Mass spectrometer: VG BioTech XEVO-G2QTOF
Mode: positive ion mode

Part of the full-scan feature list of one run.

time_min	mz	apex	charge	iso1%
6.75	102.031	1.1e2	-	-
6.76	528.197	2.0e2	-	-
6.76	171.139	1.7e2	-	-
6.76	528.188	1.3e2	-	-
6.77	541.234	1.2e2	-	-
6.77	102.013	1.1e2	-	-
6.77	188.956	1.3e2	-	-
6.79	156.992	1.8e2	-	-
6.79	140.993	1.3e2	-	-
6.79	510.179	1.7e2	-	-
6.79	197.154	1.5e2	-	-
6.79	171.147	1.7e2	-	-
6.79	130.963	1.6e2	-	-
6.80	110.020	3.4e2	-	-
6.80	186.957	2.0e2	-	-
6.80	293.211	1.7e2	-	-
6.80	153.128	2.2e2	-	-
6.80	128.949	1.9e2	-	-
6.81	163.038	2.1e2	-	-
6.83	586.225	3.4e2	-	-
6.83	147.932	1.8e2	-	-
6.83	130.048	1.8e2	-	-
6.83	155.105	1.5e2	-	-
6.83	223.987	1.1e2	-	-
6.83	421.237	2.9e2	-	-
6.83	607.168	2.1e2	-	-
6.83	109.101	1.5e2	-	-
6.83	94.047	1.2e2	-	-
6.84	228.198	3.8e2	-	-
6.84	90.506	3.0e2	-	-
6.84	607.150	2.6e2	-	-
6.84	149.931	1.7e2	-	-
6.84	614.264	1.2e2	-	-
6.84	141.982	1.2e2	-	-
6.85	295.233	2.5e2	-	-
6.85	158.007	1.1e2	-	-
6.85	267.191	1.6e2	-	-
6.86	295.219	1.5e2	-	-
6.86	102.033	1.4e2	-	-
6.87	190.954	1.2e2	-	-
6.87	211.165	2.1e2	-	-
6.87	175.149	2.0e2	-	-
6.87	148.059	1.9e2	-	-
6.88	224.162	2.6e2	-	-
6.88	140.997	1.5e2	-	-
6.88	253.215	1.3e2	-	-
6.88	184.985	3.2e2	-	-
6.88	519.215	1.7e2	-	-
6.89	183.137	1.8e2	-	-
6.89	169.982	1.5e2	-	-
6.89	153.124	1.5e2	-	-
6.89	198.183	1.2e2	-	-
6.89	223.984	1.2e2	-	-
6.89	158.002	2.3e2	-	-
6.89	229.204	1.2e2	-	-
6.89	148.065	1.2e2	-	-
6.90	91.503	1.7e2	-	-
6.90	112.516	1.6e2	-	-
6.90	102.031	1.3e2	-	-
6.90	181.123	3.1e2	-	-
6.90	182.986	2.1e2	-	-
6.90	90.503	1.4e2	-	-
6.90	167.142	1.2e2	-	-
6.91	671.353	1.6e2	-	-
6.91	147.930	1.5e2	-	-
6.91	534.213	1.4e2	-	-
6.91	188.953	1.2e2	-	-
6.91	630.270	2.8e2	-	-
6.91	130.969	1.9e2	-	-
6.91	199.133	1.8e2	-	-
6.91	169.978	2.6e2	-	-
6.91	211.174	1.9e2	-	-
6.92	630.289	1.8e2	-	-
6.92	130.052	1.6e2	-	-
6.92	139.992	1.4e2	-	-
6.92	533.222	3.7e2	-	-
6.92	188.959	1.6e2	-	-
6.93	186.983	1.9e2	-	-
6.93	128.948	2.0e2	-	-
6.93	171.146	1.3e2	-	-
6.94	130.966	2.2e2	-	-
6.94	186.960	2.2e2	-	-
6.94	113.017	1.7e2	-	-
6.94	142.127	1.5e2	-	-
6.94	224.166	1.9e2	-	-
6.94	131.533	1.8e2	-	-
6.94	193.160	1.3e2	-	-
6.95	163.039	2.4e2	-	-
6.95	130.047	1.9e2	-	-
6.95	167.146	1.7e2	-	-
6.95	147.933	1.4e2	-	-
6.95	228.194	4.0e2	-	-
6.95	211.166	1.8e2	-	-
6.95	167.140	1.4e2	-	-
6.96	128.950	2.3e2	-	-
6.96	171.992	1.4e2	-	-
6.97	211.171	2.5e2	-	-
6.97	253.218	1.7e2	-	-
6.97	148.060	1.3e2	-	-
6.97	183.137	1.8e2	-	-
6.97	223.986	1.1e2	-	-
6.97	251.137	1.5e2	-	-
6.97	188.956	1.5e2	-	-
6.98	149.930	1.8e2	-	-
6.98	290.270	1.4e2	-	-
6.98	89.507	1.3e2	-	-
6.98	176.094	1.2e2	-	-
6.98	113.061	1.2e2	-	-
6.98	147.929	1.2e2	-	-
7.01	110.020	3.7e2	-	-
7.01	94.046	2.9e2	-	-
7.01	154.991	1.7e2	-	-
7.01	131.531	1.3e2	-	-
7.01	186.959	1.2e2	-	-
7.01	91.501	1.1e2	-	-
7.01	102.035	2.2e2	-	-
7.01	147.935	1.3e2	-	-
7.01	184.986	3.5e2	-	-
7.01	90.502	2.1e2	-	-
7.01	186.981	1.7e2	-	-
7.02	130.050	1.8e2	-	-
7.02	115.964	1.4e2	-	-
7.02	147.116	1.2e2	-	-
7.02	295.226	1.1e2	-	-
7.02	135.117	1.1e2	-	-
7.03	183.135	1.4e2	-	-
7.03	165.126	1.6e2	-	-
7.03	324.223	1.5e2	-	-
7.04	163.039	2.7e2	-	-
7.04	223.067	1.4e2	-	-
7.04	169.976	2.5e2	-	-
7.04	153.132	1.8e2	-	-
7.05	130.969	1.7e2	-	-
7.05	195.994	1.3e2	-	-
7.05	423.289	1.2e2	-	-
7.05	140.994	1.1e2	-	-
7.05	130.007	1.2e2	-	-
7.05	90.509	1.3e2	-	-
7.06	112.519	2.0e2	-	-
7.06	183.140	1.5e2	-	-
7.06	223.991	1.4e2	-	-
7.06	139.990	2.3e2	-	-
7.06	223.986	1.8e2	-	-
7.06	141.982	1.5e2	-	-
7.07	214.088	2.5e2	-	-
7.07	141.001	1.2e2	-	-
7.07	186.956	1.8e2	-	-
7.07	154.988	1.6e2	-	-
7.08	130.964	1.9e2	-	-
7.08	130.047	1.7e2	-	-
7.08	199.168	2.4e2	-	-
7.11	158.003	1.7e2	-	-
7.11	171.990	1.1e2	-	-
7.11	171.146	1.5e2	-	-
7.11	131.534	1.3e2	-	-
7.11	141.983	1.2e2	-	-
7.11	110.020	3.6e2	-	-
7.11	251.203	1.2e2	-	-
7.12	167.140	2.0e2	-	-
7.12	182.983	1.3e2	-	-
7.12	255.162	1.3e2	-	-
7.12	149.133	2.0e2	-	-
7.12	186.980	1.9e2	-	-
7.12	91.504	1.7e2	-	-
7.12	188.956	1.5e2	-	-
7.12	211.167	1.4e2	-	-
7.13	113.058	1.5e2	-	-
7.13	343.226	1.4e2	-	-
7.14	112.520	1.8e2	-	-
7.14	130.967	1.5e2	-	-
7.14	163.034	1.3e2	-	-
7.14	251.134	1.3e2	-	-
7.15	130.049	2.3e2	-	-
7.15	128.952	1.6e2	-	-
7.15	589.222	1.7e2	-	-
7.15	128.949	1.6e2	-	-
7.15	156.992	1.5e2	-	-
7.15	165.981	1.2e2	-	-
7.15	167.140	1.8e2	-	-
7.15	188.961	1.3e2	-	-
7.16	169.978	2.4e2	-	-
7.16	111.520	2.2e2	-	-
7.19	139.987	3.3e2	-	-
7.19	163.039	2.4e2	-	-
7.19	529.196	1.4e2	-	-
7.20	158.004	1.3e2	-	-
7.21	199.174	2.1e2	-	-
7.21	182.960	1.5e2	-	-
7.21	182.989	1.5e2	-	-
7.21	184.980	1.5e2	-	-
7.21	589.213	1.4e2	-	-
7.21	449.114	1.4e2	-	-
7.21	525.233	1.1e2	-	-
7.21	147.930	1.7e2	-	-
7.21	113.015	1.5e2	-	-
7.21	148.063	1.5e2	-	-
7.21	102.035	1.1e2	-	-
7.21	223.984	1.6e2	-	-
7.21	171.136	1.2e2	-	-
7.21	157.996	1.2e2	-	-
